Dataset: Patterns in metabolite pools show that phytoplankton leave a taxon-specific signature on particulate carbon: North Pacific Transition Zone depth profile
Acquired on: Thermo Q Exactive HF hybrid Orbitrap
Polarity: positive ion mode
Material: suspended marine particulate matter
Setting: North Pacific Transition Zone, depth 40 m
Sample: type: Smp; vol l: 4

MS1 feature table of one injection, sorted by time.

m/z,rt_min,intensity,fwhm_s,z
114.103,17.83,5.2e4,23,-
130.098,17.84,3.0e5,21,1
116.071,17.84,2.5e5,24,-
430.982,17.84,5.9e4,24,-
528.950,17.84,4.6e4,31,-
176.116,17.86,3.3e5,19,1
295.068,17.86,3.2e5,24,1
197.101,17.86,2.7e5,20,-
158.093,17.86,2.4e5,19,-
386.207,17.86,2.1e5,17,1
219.109,17.86,9.8e4,18,-
213.094,17.86,8.1e4,40,-
447.198,17.86,6.0e4,14,-
374.042,17.86,4.6e4,19,-
415.018,17.87,7.7e4,27,-
352.060,17.89,8.8e4,22,-
219.083,17.89,6.7e4,18,-
512.986,17.89,5.3e4,28,-
317.050,17.90,9.2e4,20,-
393.036,17.90,6.1e4,25,-
254.093,17.90,5.9e4,20,-
60.056,17.92,2.0e5,32,-
604.124,17.92,5.0e4,18,-
423.183,17.93,4.9e4,68,-
96.064,18.10,7.8e4,353,-
132.102,18.34,2.8e5,235,-
467.958,18.35,3.9e4,120,-
371.865,18.37,4.1e4,85,-
338.924,18.38,1.4e5,123,-
297.898,18.38,9.4e4,85,-
417.846,18.38,9.2e4,94,-
60.056,18.46,2.4e5,90,-
213.094,18.46,6.1e4,26,-
486.859,18.55,5.1e4,81,-
158.913,18.55,4.0e4,135,-
377.882,18.65,4.0e4,84,-
382.837,18.66,8.6e4,114,-
152.047,18.82,6.9e4,441,-
355.934,18.93,3.4e5,250,-
183.965,18.93,1.6e5,207,-
473.976,19.12,6.5e4,120,-
389.036,19.12,4.6e4,137,-
285.964,19.13,4.6e4,108,-
395.874,19.26,4.1e4,67,-
301.959,19.38,6.0e4,123,-
274.959,19.43,7.9e4,10,-
279.915,19.43,6.1e4,10,-
360.906,19.43,5.6e4,114,-
278.862,19.43,4.6e4,117,-
284.870,19.45,1.5e5,22,-
404.819,19.45,5.1e4,25,-
439.828,19.45,4.1e4,33,-
646.221,19.48,9.0e4,15,1
668.203,19.51,5.1e4,16,-
182.024,19.59,4.5e4,295,-
259.148,19.70,4.4e4,128,-
166.015,19.70,4.3e4,110,-
319.879,19.71,7.2e4,121,-
297.907,19.71,4.4e4,70,-
354.026,19.73,1.2e5,133,-
213.094,19.73,5.9e4,47,-
118.065,19.74,3.5e5,353,-
240.957,19.74,2.2e5,129,-
341.861,19.74,6.5e4,36,-
236.073,19.74,4.4e4,134,-
316.952,19.74,4.3e4,68,-
218.975,19.76,1.2e5,138,-
281.983,19.85,4.2e4,128,-
204.913,19.95,1.0e5,49,-
158.027,19.95,5.5e4,266,-
239.923,19.96,2.0e5,40,-
304.861,19.99,6.2e4,97,-
198.011,19.99,4.0e4,121,-
262.897,20.04,4.7e4,56,-
238.889,20.05,9.4e4,80,-
116.002,20.07,6.4e4,188,-
337.899,20.12,4.3e4,11,-
186.953,20.18,6.6e4,145,-
208.934,20.26,5.7e4,102,-
164.930,20.27,1.5e5,103,-
218.984,20.34,8.2e4,109,-
167.013,20.40,8.0e4,221,-
291.069,20.42,9.9e4,91,-
164.067,20.42,8.2e4,154,-
217.950,20.48,1.1e5,91,-
140.021,20.48,9.1e4,256,-
171.959,20.48,6.4e4,91,-
198.124,20.48,3.9e4,143,-
214.100,20.49,7.0e4,18,-
142.948,20.51,1.5e5,100,-
157.029,20.59,6.1e4,215,-
212.986,20.65,7.3e4,93,-
213.094,20.71,4.1e4,18,-
143.011,20.73,5.4e4,170,-
235.081,20.74,5.2e4,123,-
230.916,20.81,5.2e4,98,-
260.880,20.84,4.1e4,95,-
303.903,20.89,4.0e4,86,-
304.937,20.97,1.0e5,87,-
256.059,20.97,6.7e4,100,-
